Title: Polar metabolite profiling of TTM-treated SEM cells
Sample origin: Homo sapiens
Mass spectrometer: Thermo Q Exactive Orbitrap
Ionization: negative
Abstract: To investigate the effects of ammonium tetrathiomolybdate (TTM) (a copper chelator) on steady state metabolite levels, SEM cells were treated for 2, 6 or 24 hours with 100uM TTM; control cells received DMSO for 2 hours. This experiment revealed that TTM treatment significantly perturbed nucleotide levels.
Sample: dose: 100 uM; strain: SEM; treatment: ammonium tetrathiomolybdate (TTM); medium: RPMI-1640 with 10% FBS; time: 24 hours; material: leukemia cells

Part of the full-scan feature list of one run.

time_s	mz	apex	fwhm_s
771	371.062	2.4e5	61
773	309.046	2.9e6	40
773	339.057	5.4e5	33
773	295.885	2.2e5	58
774	507.079	5.8e5	18
774	340.030	4.2e5	28
774	477.068	2.9e5	13
774	342.018	2.1e5	18
775	321.966	2.5e5	41
775	402.067	2.4e5	110
777	391.052	2.0e6	44
777	414.067	2.3e5	91
778	333.046	1.4e6	132
778	245.993	1.1e6	6
778	353.036	9.1e5	21
778	254.030	8.5e5	20
778	177.040	3.8e5	15
778	311.040	3.1e5	92
778	397.062	2.2e5	93
780	181.014	1.5e6	65
780	341.015	1.1e6	18
780	243.014	1.0e6	69
780	347.062	8.0e5	97
780	153.019	5.8e5	144
780	306.046	5.8e5	61
780	180.030	5.2e5	33
780	224.020	4.6e5	70
780	325.041	4.5e5	83
780	312.036	3.2e5	104
780	213.040	2.9e5	34
780	451.073	2.8e5	122
780	292.039	2.1e5	41
781	284.041	3.2e5	67
782	364.990	2.4e6	6
782	321.027	2.2e6	6
782	249.042	2.1e6	7
782	353.053	2.0e6	6
782	262.025	1.9e6	6
782	278.056	1.9e6	4
782	309.063	1.9e6	4
782	323.042	1.5e6	6
782	335.006	1.4e6	7
782	257.981	1.3e6	6
782	293.032	1.2e6	6
782	307.047	1.2e6	5
782	335.042	9.9e5	6
782	337.022	9.3e5	5
782	307.011	9.1e5	6
782	291.016	8.6e5	6
782	381.047	8.5e5	8
782	304.995	6.9e5	8
782	277.037	6.6e5	4
782	259.984	4.3e5	5
782	262.056	2.5e5	24
782	290.022	2.3e5	20
782	312.855	2.3e5	7
782	311.061	2.1e5	24
784	322.041	3.5e5	27
784	313.997	2.1e5	13
787	232.046	1.4e6	14
787	225.999	5.3e5	22
787	232.009	3.3e5	27
788	261.025	2.7e6	40
788	235.009	2.7e6	20
788	276.036	1.9e6	15
788	115.040	7.8e5	27
788	189.040	6.2e5	17
789	246.990	1.2e6	11
789	178.992	2.7e5	306
790	268.009	8.5e5	67
790	369.046	3.1e5	121
791	366.067	2.2e5	27
793	215.019	9.8e5	15
793	169.014	5.6e5	97
793	158.993	3.0e5	13
793	141.019	2.7e5	114
794	155.000	2.1e5	9
795	171.030	5.8e5	58
795	204.015	4.6e5	14
796	187.966	2.1e6	15
796	204.999	1.6e6	15
796	143.976	1.0e6	13
796	132.030	5.5e5	18
796	146.046	2.3e5	132
796	326.051	2.2e5	136
797	213.004	1.4e6	18
797	393.067	1.4e6	19
797	403.052	8.6e5	54
797	228.998	6.0e5	18
797	201.999	3.7e5	14
797	314.999	3.6e5	24
797	297.036	2.7e5	19
797	218.030	2.6e5	18
797	267.035	2.1e5	18
797	123.902	2.1e5	97
797	429.067	2.0e5	92
799	130.014	2.6e5	20
799	174.040	2.1e5	30
803	370.041	5.4e5	28
803	286.020	3.4e5	78
